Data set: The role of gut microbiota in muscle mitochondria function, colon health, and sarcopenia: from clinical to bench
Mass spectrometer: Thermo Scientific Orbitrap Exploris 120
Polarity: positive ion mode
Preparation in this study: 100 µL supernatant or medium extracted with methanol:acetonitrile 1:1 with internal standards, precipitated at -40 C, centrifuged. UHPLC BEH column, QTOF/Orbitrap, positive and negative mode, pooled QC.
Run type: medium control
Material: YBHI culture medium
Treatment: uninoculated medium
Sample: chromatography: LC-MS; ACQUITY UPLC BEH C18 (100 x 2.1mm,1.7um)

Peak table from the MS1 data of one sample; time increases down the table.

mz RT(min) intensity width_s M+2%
336.2 0.65 4.3e5 3 -
266.1 0.65 4.2e5 5 -
558.2 0.65 3.9e5 3 -
491.3 0.65 3.7e5 3 -
376.2 0.65 3.1e5 4 -
420.2 0.65 2.2e5 5 -
199.1 0.67 3.7e6 4 -
181.1 0.67 2.8e6 3 -
255.1 0.67 2.3e6 3 20
254.1 0.67 2.1e6 3 -
305.2 0.67 2.1e6 4 -
268.2 0.67 1.9e6 3 -
156.1 0.67 1.8e6 4 -
241.1 0.67 1.4e6 5 -
390.2 0.67 1.2e6 4 -
182.1 0.67 1.2e6 4 -
232.2 0.67 1.1e6 3 -
469.3 0.67 1.1e6 3 -
196.1 0.67 6.4e5 3 -
289.1 0.67 5.3e5 3 -
351.2 0.67 5.2e5 4 -
187.1 0.67 4.8e5 5 -
215.1 0.67 4.0e5 7 -
369.3 0.67 2.7e5 5 -
157.1 0.68 1.2e6 4 -
426.2 0.68 8.8e5 6 -
203.1 0.68 6.8e5 4 -
503.2 0.68 6.1e5 5 -
525.2 0.68 4.5e5 3 -
433.1 0.69 1.2e6 3 -
483.3 0.69 1.1e6 4 -
234.1 0.69 9.5e5 4 -
520.3 0.69 4.7e5 4 -
280.1 0.70 1.9e6 5 -
505.3 0.70 1.5e6 4 -
523.4 0.70 1.2e6 5 -
564.4 0.70 3.6e5 3 -
134.1 0.72 3.9e6 6 -
345.2 0.72 2.0e6 4 -
367.1 0.72 1.1e6 3 -
539.2 0.72 6.2e5 6 -
779.4 0.72 3.4e5 3 -
84.1 0.73 2.1e6 23 -
347.1 0.73 1.9e6 4 -
192.1 0.73 1.4e6 5 -
238.1 0.73 8.0e5 5 -
407.2 0.73 4.8e5 4 -
314.1 0.73 3.6e5 8 -
622.3 0.74 3.9e5 10 -
698.3 0.74 3.9e5 5 -
643.3 0.74 3.7e5 6 -
680.3 0.75 2.4e5 3 -
186.1 0.76 2.2e6 8 -
188.1 0.76 1.4e6 3 -
146.1 0.76 9.7e5 5 -
236.1 0.76 9.6e5 4 -
204.1 0.76 8.5e5 5 -
303.1 0.76 6.9e5 12 -
317.2 0.78 9.6e5 5 -
621.3 0.79 9.6e5 9 -
116.1 0.79 7.0e5 5 -
414.2 0.79 3.1e5 12 -
135.0 0.79 2.6e5 3 -
351.2 0.79 2.4e5 4 -
168.1 0.80 3.7e6 3 -
99.1 0.80 3.1e6 5 -
392.3 0.80 2.0e6 15 -
182.1 0.80 1.7e6 6 -
121.1 0.80 1.1e6 3 -
108.1 0.80 8.8e5 13 -
268.1 0.80 8.0e5 5 -
157.1 0.80 7.8e5 4 -
223.1 0.80 7.8e5 3 -
376.2 0.80 3.9e5 7 -
159.1 0.80 3.8e5 5 -
255.1 0.80 3.6e5 6 -
336.1 0.80 3.5e5 5 -
271.2 0.80 3.4e5 6 -
262.1 0.80 3.3e5 5 -
239.1 0.80 3.3e5 5 -
430.2 0.81 3.2e6 11 -
81.0 0.81 2.9e6 5 -
356.3 0.81 2.3e6 13 -
279.1 0.81 1.9e6 4 -
291.2 0.81 1.5e6 10 -
217.1 0.81 1.4e6 9 -
419.2 0.81 8.6e5 5 -
142.1 0.81 7.8e5 5 -
338.2 0.81 6.8e5 5 -
333.1 0.81 6.0e5 3 -
190.1 0.81 5.4e5 5 -
377.2 0.81 4.5e5 7 -
202.1 0.81 3.7e5 5 -
412.2 0.81 3.4e5 16 -
406.2 0.81 3.1e5 10 -
254.1 0.81 2.6e5 6 -
180.1 0.81 2.5e5 4 -
162.1 0.81 2.4e5 9 -
130.1 0.81 2.3e5 8 -
386.3 0.81 2.3e5 4 -
452.2 0.82 1.2e6 11 -
293.2 0.82 4.1e5 13 -
374.2 0.82 3.7e5 7 -
207.2 0.83 1.8e6 5 -
118.1 0.83 1.0e6 17 -
113.1 0.83 1.0e6 5 -
220.1 0.83 9.2e5 7 -
240.1 0.83 8.3e5 5 -
320.2 0.83 5.7e5 6 -
319.1 0.83 5.0e5 4 -
222.1 0.83 4.6e5 5 -
110.1 0.83 3.5e5 8 -
203.0 0.83 3.0e5 5 -
239.1 0.83 2.6e5 7 -
122.1 0.83 2.5e5 6 -
353.2 0.83 2.3e5 5 -
150.1 0.84 3.1e6 5 -
323.1 0.84 2.1e6 4 -
284.1 0.84 1.3e6 5 -
339.1 0.84 7.3e5 5 -
258.1 0.84 4.6e5 5 -
475.3 0.84 3.6e5 7 -
83.1 0.84 2.2e5 7 -
365.2 0.85 3.4e5 4 -
468.2 0.85 3.0e5 11 -
139.1 0.85 2.4e5 7 -
241.2 0.86 1.1e6 4 -
163.1 0.86 1.1e6 7 -
598.2 0.86 6.9e5 3 -
145.1 0.86 2.6e5 5 -
140.1 0.88 3.2e6 8 -
283.2 0.88 5.9e5 3 -
247.1 0.89 3.7e6 6 -
295.1 0.89 2.0e6 6 -
72.1 0.89 6.2e5 11 -
337.2 0.89 4.6e5 9 -
119.0 0.89 4.1e5 3 -
126.1 0.89 3.6e5 4 -
453.2 0.89 2.6e5 10 -
573.2 0.90 2.9e6 5 -
314.1 0.90 2.3e6 6 -
431.2 0.90 8.3e5 10 -
136.0 0.90 7.2e5 4 -
321.2 0.90 6.9e5 6 -
201.1 0.90 6.4e5 10 -
588.3 0.90 4.1e5 4 -
329.2 0.90 2.9e5 4 -
231.1 0.91 3.0e6 5 -
230.2 0.91 8.9e5 6 -
551.3 0.91 4.1e5 5 -
542.2 0.91 3.5e5 4 -
520.2 0.91 3.2e5 3 -
267.1 0.92 3.1e6 5 -
183.1 0.92 1.9e6 4 -
355.2 0.92 1.1e6 9 -
125.1 0.92 7.6e5 4 -
100.0 0.92 6.9e5 4 -
342.2 0.92 4.4e5 9 -
318.2 0.93 7.1e5 5 -
234.1 0.93 6.7e5 4 -
378.2 0.93 6.5e5 5 -
410.2 0.93 4.5e5 11 -
479.2 0.94 1.7e6 3 -
311.1 0.99 3.0e6 5 -
151.1 0.99 2.3e6 3 -
565.2 0.99 1.2e6 4 -
485.3 0.99 1.1e6 7 -
227.2 1.00 3.6e6 7 -
175.1 1.00 3.1e6 3 -
128.1 1.00 1.1e6 5 -
353.1 1.00 1.1e6 5 -
269.1 1.01 2.8e6 7 -
664.3 1.01 1.3e6 9 -
417.1 1.01 1.0e6 9 -
359.2 1.01 9.3e5 6 -
158.1 1.01 5.1e5 9 -
70.1 1.02 1.5e6 7 -
214.1 1.02 1.5e6 12 -
81.0 1.02 8.9e5 7 -
110.1 1.03 3.1e6 5 -
82.1 1.04 2.1e6 7 -
491.2 1.04 1.4e6 9 -
651.2 1.04 6.9e5 6 -
247.1 1.07 2.9e6 5 -
266.2 1.07 2.0e6 3 -
205.2 1.08 1.4e6 5 -
618.3 1.08 9.4e5 12 -
134.1 1.10 3.5e5 3 -
127.1 1.11 4.9e5 5 -
634.4 1.11 3.0e5 3 -
218.1 1.12 3.3e6 12 -
150.1 1.12 2.1e6 3 -
118.1 1.12 9.6e5 21 -
108.1 1.12 7.3e5 13 -
90.1 1.12 6.2e5 13 -
422.2 1.12 2.3e5 7 -
229.1 1.13 1.7e6 5 -
271.2 1.13 9.9e5 7 -
119.1 1.13 8.8e5 4 -
99.1 1.13 5.0e5 9 -
430.2 1.13 4.7e5 6 -
491.3 1.13 3.6e5 7 -
227.2 1.13 3.3e5 3 -
120.1 1.13 2.8e5 12 -
372.2 1.13 2.4e5 5 -
335.1 1.13 2.4e5 6 -
303.2 1.13 2.4e5 6 -
406.2 1.14 5.9e5 9 -
153.1 1.14 5.5e5 5 -
260.1 1.14 3.9e5 5 -
471.4 1.14 2.2e5 4 -
130.1 1.14 2.2e5 8 -
530.3 1.14 2.2e5 5 -
209.1 1.15 1.0e6 7 -
125.1 1.15 7.1e5 5 -
384.2 1.16 1.5e6 9 -
337.1 1.16 1.3e6 5 -
154.1 1.16 8.6e5 9 -
334.1 1.16 8.0e5 7 -
298.1 1.16 6.5e5 6 -
434.2 1.16 6.3e5 5 -
305.2 1.16 5.4e5 9 -
431.3 1.16 5.2e5 9 -
299.2 1.16 3.8e5 6 -
190.1 1.16 3.6e5 8 -
325.2 1.16 2.6e5 7 -
341.2 1.16 2.5e5 4 -
592.4 1.16 2.3e5 10 -
529.3 1.17 6.0e5 7 -
410.2 1.17 4.4e5 9 -
520.2 1.17 2.4e5 5 -
110.1 1.17 2.4e5 7 -
206.0 1.19 1.5e6 5 -
418.2 1.19 1.2e6 6 -
222.0 1.19 8.5e5 4 -
104.1 1.19 6.7e5 4 -
187.1 1.19 4.8e5 6 -
173.1 1.19 4.3e5 13 -
161.1 1.19 4.2e5 12 -
549.3 1.19 3.7e5 6 -
353.1 1.19 3.2e5 5 -
496.2 1.19 3.1e5 5 -
557.2 1.19 2.8e5 5 -
210.2 1.19 2.7e5 5 -
267.1 1.20 2.3e6 6 -
239.1 1.20 1.6e6 14 -
511.3 1.20 9.5e5 13 -
453.3 1.20 7.9e5 8 -
248.1 1.20 7.5e5 6 -
204.1 1.20 6.7e5 5 -
450.1 1.20 4.2e5 5 -
283.1 1.20 4.1e5 5 -
255.1 1.20 3.6e5 15 -
290.2 1.20 2.6e5 4 -
139.1 1.20 2.6e5 3 -
396.2 1.21 3.3e5 11 -
225.1 1.21 3.2e5 12 -
420.2 1.22 1.3e6 4 -
258.2 1.22 3.7e5 8 -
375.1 1.22 3.2e5 11 -
181.1 1.23 2.0e6 6 -
376.2 1.23 1.9e6 13 -
319.1 1.23 1.9e6 3 -
457.3 1.23 4.0e5 9 -
519.3 1.23 3.6e5 5 -
100.1 1.23 2.8e5 11 -
620.3 1.23 2.3e5 3 -
452.2 1.23 2.2e5 6 -
89.1 1.24 3.7e6 3 -
126.1 1.24 2.0e6 5 -
197.1 1.24 1.5e6 6 -
344.2 1.24 5.2e5 8 -
129.1 1.24 3.7e5 3 -
614.4 1.25 3.2e5 6 -
400.2 1.27 6.0e5 12 -
83.1 1.27 2.8e5 12 -
416.2 1.27 2.5e5 6 -
291.1 1.28 1.9e6 5 -
259.1 1.28 1.7e6 6 -
311.1 1.28 1.3e6 4 -
475.3 1.28 3.1e5 9 -
282.1 1.28 2.9e5 7 -
398.2 1.28 2.6e5 7 -
664.3 1.28 2.2e5 6 -
84.1 1.30 2.4e6 15 -
307.1 1.30 3.5e5 5 -
127.1 1.31 1.1e6 5 -
233.1 1.32 3.6e6 7 -
300.1 1.32 3.4e6 3 -
289.1 1.32 1.8e6 6 -
453.3 1.32 1.5e6 9 -
316.1 1.32 7.2e5 4 -
380.3 1.32 6.2e5 8 -
487.3 1.32 4.5e5 15 -
473.3 1.32 4.4e5 6 -
577.2 1.32 3.1e5 3 -
394.2 1.32 2.6e5 5 -
440.2 1.32 2.4e5 7 -
354.1 1.33 8.0e5 4 -
323.2 1.33 3.1e5 3 -
113.0 1.34 3.4e6 3 -
261.1 1.34 2.8e6 5 -
177.0 1.34 1.5e6 7 -
287.0 1.34 6.9e5 7 -
284.1 1.34 5.3e5 6 -
264.1 1.34 3.6e5 3 -
388.3 1.34 2.9e5 5 -
442.1 1.34 2.4e5 9 -
348.3 1.34 2.2e5 6 -
715.1 1.35 3.9e6 8 -
340.0 1.35 2.3e6 7 -
709.1 1.35 2.1e6 7 -
179.0 1.35 1.6e6 7 -
336.1 1.35 1.3e6 7 -
155.1 1.35 1.3e6 5 -
342.0 1.35 9.5e5 6 -
399.2 1.35 4.7e5 3 -
158.1 1.35 3.4e5 14 -
501.1 1.35 3.2e5 6 -
660.1 1.35 2.8e5 5 -
391.1 1.35 2.6e5 7 -
84.1 1.36 2.9e6 6 -
104.1 1.36 2.1e6 4 -
340.2 1.36 1.1e6 4 -
283.0 1.36 6.8e5 7 -
707.1 1.36 5.5e5 7 -
87.0 1.36 4.5e5 4 -
448.0 1.36 4.2e5 8 -
721.1 1.36 3.0e5 5 -
146.1 1.36 3.0e5 3 -
140.1 1.36 2.2e5 5 -
169.1 1.37 3.9e6 4 -
186.1 1.37 3.8e6 5 -
393.0 1.37 3.2e5 6 -
497.1 1.37 2.4e5 9 -
1194.1 1.37 2.2e5 7 -
185.1 1.38 1.5e6 4 -
223.1 1.38 9.4e5 8 -
267.2 1.38 9.1e5 11 -
276.1 1.38 4.4e5 7 -
332.1 1.39 1.9e6 4 -
194.1 1.39 1.5e6 9 -
258.1 1.39 5.2e5 4 -
331.1 1.41 1.2e6 5 -
221.1 1.41 6.8e5 11 -
566.4 1.41 5.0e5 7 -
315.1 1.42 3.1e6 5 -
249.1 1.42 2.6e6 5 -
642.3 1.43 5.6e5 7 -
272.1 1.44 1.3e6 9 -
346.1 1.44 7.6e5 5 -
100.1 1.46 2.7e5 6 -
295.1 1.47 3.7e6 5 -
175.0 1.47 2.9e6 5 -
273.1 1.47 1.6e6 6 -
184.1 1.47 8.1e5 6 -
358.1 1.47 6.4e5 6 -
381.2 1.47 5.9e5 5 -
314.1 1.47 4.8e5 5 -
543.2 1.47 4.2e5 7 -
195.1 1.48 8.7e5 7 -
207.1 1.48 6.2e5 7 -
450.1 1.48 4.5e5 7 -
380.3 1.48 3.5e5 7 -
73.0 1.48 3.5e5 7 -
310.1 1.49 1.1e6 4 -
292.1 1.49 7.6e5 7 -
222.1 1.50 3.5e6 5 -
268.4 1.50 1.7e6 3 -
267.8 1.50 1.6e6 6 -
212.1 1.50 4.2e5 8 -
182.1 1.50 2.8e5 8 -
150.1 1.52 4.1e5 5 -
98.1 1.52 3.1e5 5 -
209.2 1.53 1.0e6 7 -
230.1 1.53 6.9e5 11 -
178.1 1.54 5.7e5 3 -
175.1 1.54 5.1e5 18 -
253.2 1.54 4.2e5 2 -
294.1 1.54 3.2e5 3 -
473.3 1.54 2.5e5 9 -
301.1 1.55 2.3e6 6 -
143.1 1.56 5.9e5 7 -
234.1 1.56 4.0e5 5 -
108.1 1.57 2.8e5 9 -
821.1 1.57 2.2e5 9 -
239.2 1.58 1.7e6 3 -
259.1 1.58 1.6e6 6 -
282.2 1.58 1.4e6 5 -
219.1 1.58 9.0e5 6 -
85.0 1.58 7.2e5 6 -
390.2 1.58 5.9e5 5 -
91.0 1.58 3.0e5 5 -
313.1 1.58 2.6e5 5 -
254.1 1.59 2.2e6 5 -
163.1 1.59 1.8e6 6 -
145.0 1.59 8.2e5 5 -
215.1 1.61 2.3e6 7 -
97.0 1.61 5.1e5 6 -
287.2 1.61 3.0e5 3 -
